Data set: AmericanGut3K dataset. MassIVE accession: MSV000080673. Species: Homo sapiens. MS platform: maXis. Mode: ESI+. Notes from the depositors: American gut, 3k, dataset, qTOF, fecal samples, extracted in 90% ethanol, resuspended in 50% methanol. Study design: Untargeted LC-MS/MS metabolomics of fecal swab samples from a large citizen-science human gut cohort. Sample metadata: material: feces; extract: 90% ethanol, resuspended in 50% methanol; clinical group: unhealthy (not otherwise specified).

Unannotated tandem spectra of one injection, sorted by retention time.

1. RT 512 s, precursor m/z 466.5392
466.534; I=100
239.155; I=4
126.020; I=4
135.103; I=3
358.970; I=2
398.965; I=2
439.906; I=2
143.088; I=2
415.395; I=2
144.032; I=2
225.050; I=2
282.058; I=2
133.088; I=2
177.112; I=2
274.264; I=2
210.024; I=2
242.283; I=2
265.267; I=2
446.411; I=2
447.407; I=2
196.130; I=2
229.196; I=2
95.084; I=2
301.058; I=2
197.134; I=1
240.275; I=1
423.326; I=1
451.393; I=1
464.194; I=1
464.516; I=1
85.100; I=1
404.386; I=1

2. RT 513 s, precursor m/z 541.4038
541.405; I=100
81.029; I=8
539.532; I=7
386.468; I=6
393.336; I=6
407.346; I=5
283.282; I=5
310.287; I=5
183.068; I=5
538.386; I=5
137.064; I=4
270.974; I=4
311.298; I=4
319.134; I=4
523.464; I=4
138.092; I=4
200.121; I=4
233.175; I=4
195.179; I=4
209.155; I=4
282.275; I=4
539.393; I=4
409.270; I=4
173.149; I=4
255.252; I=4
209.030; I=3
522.454; I=3
157.047; I=3
538.533; I=3
372.094; I=3
539.255; I=3
539.425; I=3
117.090; I=3
259.085; I=3
240.883; I=3

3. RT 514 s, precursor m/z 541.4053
541.406; I=100
87.043; I=12
175.129; I=9
538.534; I=9
539.395; I=9
318.795; I=8
117.092; I=8
263.089; I=7
283.276; I=7
200.121; I=7
521.074; I=7
371.236; I=7
89.060; I=7
203.130; I=6
281.292; I=6
321.308; I=6
539.278; I=6
294.244; I=6
539.446; I=5
503.320; I=5
135.107; I=5
282.272; I=5
171.138; I=4
282.295; I=4
375.207; I=4
215.124; I=4
284.286; I=4
285.007; I=4
361.285; I=4
431.267; I=4
538.345; I=4
538.424; I=4
259.136; I=4
311.288; I=4
519.266; I=4
255.230; I=3

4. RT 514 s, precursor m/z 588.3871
588.391; I=100
586.043; I=38
558.020; I=29
227.202; I=26
175.134; I=25
117.093; I=22
174.150; I=18
173.152; I=13
87.041; I=11
269.935; I=10
585.429; I=10
119.077; I=9
455.959; I=9
245.243; I=9
245.051; I=9
475.989; I=8
241.153; I=8
494.011; I=8
247.929; I=7
586.430; I=7
199.166; I=7
210.921; I=7
543.349; I=7
571.457; I=7
585.550; I=7
586.386; I=6
233.166; I=6
505.308; I=6
364.245; I=6
229.205; I=6
537.140; I=6
204.969; I=6
281.296; I=6
171.079; I=5

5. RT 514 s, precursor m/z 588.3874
588.390; I=100
558.016; I=40
586.045; I=36
117.091; I=25
115.112; I=21
227.198; I=19
585.907; I=16
173.151; I=15
585.443; I=15
175.132; I=11
228.172; I=9
301.167; I=9
101.075; I=9
103.078; I=9
262.194; I=8
311.961; I=8
309.328; I=8
123.121; I=7
200.129; I=7
133.087; I=7
255.088; I=7
407.294; I=7
214.130; I=7
247.818; I=7
287.947; I=7
351.960; I=7
243.934; I=7
559.024; I=7
585.947; I=7
88.049; I=6
309.274; I=6
216.118; I=6
233.175; I=6
234.180; I=6
337.308; I=6
352.018; I=6

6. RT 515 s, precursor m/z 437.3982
98.984; I=100
116.994; I=21
437.400; I=12
267.160; I=5
141.124; I=4

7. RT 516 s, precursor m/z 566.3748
566.373; I=100
310.310; I=44
227.199; I=30
282.280; I=22
117.090; I=20
564.419; I=20
299.319; I=18
199.133; I=17
255.233; I=15
255.199; I=13
133.085; I=13
152.080; I=12
245.829; I=12
235.206; I=11
547.439; I=11
291.223; I=10
469.453; I=10
177.136; I=10
316.287; I=10
378.982; I=10
466.325; I=10
237.165; I=10
131.070; I=9
131.092; I=9
228.207; I=9
283.290; I=9
309.326; I=9
321.244; I=9
547.522; I=9
200.856; I=9
312.295; I=9
564.064; I=9
84.083; I=9
279.952; I=8
545.462; I=8
95.084; I=8

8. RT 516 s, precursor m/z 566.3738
566.376; I=100
310.313; I=17
227.199; I=16
282.277; I=10
564.411; I=9
311.314; I=7
283.284; I=5
183.179; I=5
133.086; I=5
299.306; I=5
199.135; I=5
507.905; I=5
98.982; I=4
199.164; I=4
377.918; I=4
196.139; I=4
222.049; I=4
391.343; I=4
543.146; I=4
177.098; I=4
266.321; I=4
313.331; I=4
157.114; I=4
375.197; I=4
524.133; I=4
390.338; I=4
427.310; I=4
488.270; I=4
311.190; I=3
545.489; I=3
550.293; I=3
231.135; I=3
292.146; I=3

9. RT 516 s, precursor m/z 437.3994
98.984; I=100
437.405; I=21
116.997; I=8
141.127; I=4
310.118; I=4
435.378; I=4
91.129; I=4
419.384; I=3
140.012; I=3
165.092; I=3

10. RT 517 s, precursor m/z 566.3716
566.373; I=100
282.282; I=30
563.372; I=19
310.319; I=14
228.206; I=13
299.299; I=13
111.119; I=10
564.381; I=10
327.336; I=10
227.198; I=8
95.087; I=8
416.361; I=8
86.060; I=8
87.047; I=8
197.227; I=7
382.770; I=7
177.165; I=7
328.332; I=7
389.260; I=6
283.281; I=6
300.307; I=6
197.140; I=6
231.191; I=6
84.087; I=6
224.092; I=6
490.285; I=5
509.550; I=5
514.507; I=5
564.514; I=5
184.214; I=5
341.199; I=5
311.280; I=5
360.374; I=5
397.352; I=5
281.295; I=5

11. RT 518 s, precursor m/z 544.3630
544.365; I=100
117.089; I=27
227.201; I=26
199.165; I=14
233.173; I=14
133.089; I=11
273.193; I=11
100.083; I=10
248.160; I=9
467.303; I=9
505.340; I=9
146.108; I=8
401.259; I=8
158.114; I=8
260.113; I=8
371.245; I=8
425.354; I=8
113.071; I=8
151.078; I=8
179.159; I=8
195.090; I=8
94.906; I=7
151.007; I=7
227.174; I=7
279.177; I=7
513.335; I=7
135.171; I=7
327.100; I=6
528.480; I=6
533.330; I=6

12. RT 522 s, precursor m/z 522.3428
522.347; I=100
195.113; I=26
431.357; I=23
503.313; I=22
227.208; I=20
283.270; I=20
520.582; I=20
123.120; I=19
253.197; I=18
459.356; I=17
188.909; I=16
214.235; I=16
190.897; I=15
216.117; I=15
81.070; I=14
99.119; I=14
312.298; I=14
519.563; I=14
503.105; I=14
261.165; I=13
519.330; I=13
138.134; I=11
233.179; I=10

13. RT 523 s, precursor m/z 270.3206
270.318; I=100
172.083; I=10
151.114; I=6
227.026; I=6
226.093; I=5
85.103; I=5
228.258; I=5
247.111; I=4
97.039; I=4
140.074; I=4

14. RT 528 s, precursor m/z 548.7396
117.091; I=100
175.130; I=39
146.108; I=28
546.485; I=22
204.152; I=13
494.017; I=12
282.281; I=12
176.138; I=11
528.474; I=11
311.295; I=10
133.087; I=9
333.342; I=9
545.360; I=9
379.013; I=9
231.164; I=9
157.127; I=8
483.345; I=8
213.981; I=7
296.307; I=7
268.292; I=7
283.963; I=7
298.318; I=7
212.205; I=7
87.042; I=6
135.114; I=6
245.916; I=6
465.330; I=6
473.405; I=6
426.308; I=5
437.235; I=5
546.363; I=5
534.493; I=5
296.247; I=5
527.360; I=5

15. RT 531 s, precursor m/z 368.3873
368.392; I=100
179.794; I=8
366.345; I=7
248.877; I=7
149.130; I=7
350.331; I=6
260.211; I=6
200.197; I=6
349.261; I=6
124.114; I=5
243.141; I=5
201.205; I=4

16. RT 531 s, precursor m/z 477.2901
98.984; I=100
435.356; I=25
267.172; I=21
421.236; I=18
365.174; I=16
253.049; I=14
116.993; I=10
383.180; I=9
436.376; I=8
268.182; I=8
285.181; I=7
309.107; I=7
81.069; I=7
100.036; I=6
242.281; I=6
171.012; I=6
193.198; I=6
100.987; I=5
419.202; I=5
165.160; I=5
419.073; I=5
422.163; I=5
124.934; I=4
269.176; I=4
147.117; I=4
366.232; I=4
407.198; I=4
463.420; I=4
473.299; I=4
117.087; I=4
135.113; I=4
219.208; I=4
220.144; I=4
252.040; I=4
459.461; I=4
377.393; I=4

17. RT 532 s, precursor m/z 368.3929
368.391; I=100
87.044; I=10
130.156; I=10
144.130; I=9
136.079; I=8
155.103; I=8
349.318; I=8
184.171; I=7
192.181; I=7
135.116; I=7
366.354; I=6
88.077; I=6
324.199; I=6

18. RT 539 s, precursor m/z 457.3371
119.084; I=100
267.123; I=89
150.103; I=86
455.367; I=78
180.109; I=69
347.015; I=69
137.134; I=64
437.403; I=64
454.431; I=61
271.212; I=56
293.002; I=47
447.303; I=47
270.176; I=44

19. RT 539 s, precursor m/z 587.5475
587.550; I=100
586.045; I=30
550.528; I=11
175.130; I=11
217.152; I=10
227.200; I=10
558.026; I=10
109.101; I=9
585.430; I=9
117.091; I=9
185.113; I=8
567.555; I=8
233.160; I=7
475.983; I=7
99.078; I=7
115.109; I=7
126.065; I=7
331.213; I=7
477.004; I=7
349.975; I=7
585.878; I=7
190.906; I=7
97.099; I=6
267.214; I=6
566.534; I=6
81.066; I=6
215.146; I=6
247.825; I=6
305.871; I=6
467.804; I=6
498.341; I=6
152.154; I=5
333.936; I=5

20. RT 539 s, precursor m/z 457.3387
457.340; I=100
289.149; I=15
123.038; I=11
241.211; I=9
81.069; I=9
101.061; I=8
243.943; I=8
187.036; I=8
436.418; I=8
230.892; I=7
129.071; I=7
342.770; I=6
377.332; I=6
454.330; I=5
454.521; I=5
455.414; I=5

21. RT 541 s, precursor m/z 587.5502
587.552; I=100
585.471; I=13
558.017; I=6
87.041; I=4
582.738; I=3
228.987; I=3
585.396; I=3
175.133; I=3
255.234; I=3
584.557; I=3
389.244; I=3
310.319; I=2
415.937; I=2
152.060; I=2
584.482; I=2
90.976; I=2
117.092; I=2
229.017; I=2
559.035; I=2
101.095; I=2
195.150; I=2
257.172; I=2
233.170; I=2
268.984; I=2
584.890; I=2

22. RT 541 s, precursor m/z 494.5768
98.983; I=100
267.176; I=26
492.553; I=24
87.041; I=14
435.352; I=14
453.328; I=14
492.442; I=11
436.351; I=9
436.797; I=8
457.334; I=8
457.369; I=8
123.116; I=8
116.995; I=8
225.035; I=7
242.291; I=7
169.198; I=5
282.261; I=5
284.259; I=5
420.241; I=5
229.045; I=5
187.037; I=5
203.127; I=5
233.092; I=4
267.209; I=4
270.140; I=4
280.255; I=4
421.287; I=4
162.900; I=4
437.362; I=4
271.312; I=4
338.212; I=4
465.370; I=4
491.508; I=4
454.341; I=4
490.792; I=3

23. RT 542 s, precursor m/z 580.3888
580.386; I=100
282.276; I=32
255.230; I=18
302.209; I=18
324.292; I=17
310.309; I=15
291.223; I=14
562.485; I=14
228.201; I=13
239.150; I=11
233.176; I=9
564.859; I=9
380.235; I=9
561.482; I=9
186.095; I=9
281.297; I=9
377.677; I=9
221.139; I=8
228.826; I=8
560.500; I=8
283.267; I=8
411.276; I=8
447.296; I=8
349.282; I=8
563.556; I=8
128.156; I=8
227.198; I=8
297.288; I=8
564.548; I=8

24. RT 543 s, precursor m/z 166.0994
166.099; I=100
124.088; I=68
148.087; I=7
139.092; I=4
125.080; I=3
122.086; I=3

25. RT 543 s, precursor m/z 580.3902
580.389; I=100
117.093; I=29
578.410; I=22
81.031; I=20
215.147; I=17
429.287; I=14
389.250; I=13
175.140; I=12
553.365; I=12
577.401; I=11
545.500; I=10
578.489; I=10
263.226; I=9
467.304; I=9
435.345; I=9
453.329; I=9
310.308; I=8
437.271; I=8
153.128; I=8
186.121; I=8
277.229; I=8
191.182; I=8
380.238; I=8
565.537; I=8
505.331; I=7
227.197; I=7
273.696; I=7
283.281; I=7
228.199; I=7
283.309; I=7
115.114; I=7
314.205; I=7
166.058; I=6
341.323; I=6

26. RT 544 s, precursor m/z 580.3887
580.384; I=100
255.228; I=24
578.489; I=20
157.120; I=19
409.199; I=18
325.297; I=17
81.030; I=15
227.207; I=14
263.235; I=14
435.353; I=14
296.229; I=12
117.094; I=12
228.147; I=12
327.340; I=11
166.130; I=11
241.106; I=11
324.294; I=10
191.105; I=10
112.037; I=9
240.264; I=9
280.244; I=9
574.404; I=9
185.127; I=9
244.158; I=9
577.367; I=9
280.273; I=9
87.040; I=8
191.180; I=8
564.534; I=8
525.352; I=8

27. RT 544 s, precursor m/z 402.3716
402.376; I=100
150.093; I=13
133.088; I=8
93.068; I=7
151.098; I=7
117.055; I=5
119.090; I=5
132.076; I=5
236.112; I=5
331.208; I=5
400.313; I=5
400.220; I=5
262.129; I=4
399.312; I=4
190.903; I=4
253.046; I=3

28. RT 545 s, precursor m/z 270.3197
270.316; I=100
203.092; I=7
229.081; I=6
254.240; I=4
124.092; I=4
230.097; I=4
145.037; I=4
214.177; I=4
231.127; I=4
165.090; I=3

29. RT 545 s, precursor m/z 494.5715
494.566; I=100
98.984; I=16
492.546; I=5
267.171; I=4
435.362; I=3
436.371; I=3
116.994; I=2
90.977; I=2
205.050; I=2
175.031; I=2
312.307; I=2
453.327; I=2
271.321; I=1
285.182; I=1
332.120; I=1
455.344; I=1
431.418; I=1
171.012; I=1
242.288; I=1
437.197; I=1
479.365; I=1
299.247; I=1
454.348; I=1
479.481; I=1
480.480; I=1
228.115; I=1
313.096; I=1
187.034; I=1
299.042; I=1
435.298; I=1
473.484; I=1
475.459; I=1
244.045; I=1
391.194; I=1
118.039; I=1
183.063; I=1

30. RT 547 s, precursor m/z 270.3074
86.108; I=100
92.047; I=80
112.118; I=80
123.117; I=80
268.117; I=76
149.076; I=68
124.085; I=61
148.087; I=59
85.105; I=49
230.138; I=39

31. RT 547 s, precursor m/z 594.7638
117.091; I=100
310.310; I=49
186.124; I=33
175.131; I=27
327.335; I=26
81.032; I=25
291.215; I=19
311.313; I=16
273.178; I=16
99.076; I=14
294.236; I=14
283.266; I=12
195.164; I=12
309.328; I=11
215.141; I=10
429.276; I=10
233.176; I=10
537.917; I=10
265.149; I=9
77.060; I=9
229.930; I=9
331.235; I=9
137.104; I=9
327.306; I=9
341.283; I=9
131.083; I=8
146.109; I=8
508.588; I=8
204.150; I=8
206.920; I=8
235.181; I=8
389.248; I=8
183.922; I=8
278.724; I=8
100.084; I=7
371.241; I=7

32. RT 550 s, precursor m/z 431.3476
98.984; I=100
167.071; I=27
429.282; I=15
116.995; I=12
267.173; I=8
193.087; I=8
429.321; I=8
179.074; I=7
207.102; I=7
151.075; I=6
413.348; I=5
85.100; I=5
109.066; I=5
414.427; I=4
109.102; I=4
278.180; I=4
301.270; I=4
415.320; I=4
429.210; I=4
137.058; I=4
311.289; I=4
413.382; I=4
139.082; I=3
180.091; I=3
193.062; I=3
330.082; I=3
162.092; I=3
167.178; I=3
217.120; I=3
249.135; I=3
277.184; I=3
320.282; I=3
384.908; I=3
415.211; I=3
152.076; I=3
413.220; I=3

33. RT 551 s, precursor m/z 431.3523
98.982; I=100
431.356; I=60
429.287; I=20
167.075; I=17
168.071; I=13
263.165; I=11
151.074; I=8
169.197; I=7
389.334; I=7
161.100; I=6
109.103; I=6
137.057; I=6
153.090; I=6
111.117; I=6
169.081; I=6
358.274; I=6
310.203; I=6
166.061; I=6
194.087; I=6
427.035; I=6
207.100; I=5
165.091; I=5
221.155; I=5
426.323; I=5
327.114; I=5
165.057; I=4
249.151; I=4
127.145; I=4
189.087; I=4
250.158; I=4
411.230; I=4
414.336; I=4
181.084; I=4
413.350; I=4
192.907; I=4
319.221; I=4

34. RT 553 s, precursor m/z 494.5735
98.984; I=100
453.338; I=35
435.361; I=26
187.037; I=15
454.346; I=14
492.338; I=8
415.246; I=8
492.843; I=8
436.349; I=7
325.078; I=7
418.339; I=7
162.906; I=6
268.159; I=6
251.258; I=6
151.073; I=6
266.149; I=6
321.243; I=6
398.216; I=5
116.996; I=5
250.219; I=5
188.028; I=5
447.221; I=5
95.089; I=5
457.332; I=5
457.143; I=4
492.519; I=4
171.136; I=4
432.345; I=4
492.391; I=4
453.292; I=4

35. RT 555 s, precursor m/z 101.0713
101.071; I=100
100.075; I=14
101.035; I=7
100.964; I=6
101.102; I=4

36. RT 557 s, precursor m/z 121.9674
121.967; I=100
104.047; I=12
100.946; I=5

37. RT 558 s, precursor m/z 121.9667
121.966; I=100
95.057; I=24
93.067; I=18
81.047; I=14

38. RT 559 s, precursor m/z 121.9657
121.966; I=100
80.048; I=2

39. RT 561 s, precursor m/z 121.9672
121.966; I=100
95.060; I=7

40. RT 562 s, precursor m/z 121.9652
121.966; I=100
122.093; I=27
122.073; I=12
121.065; I=7
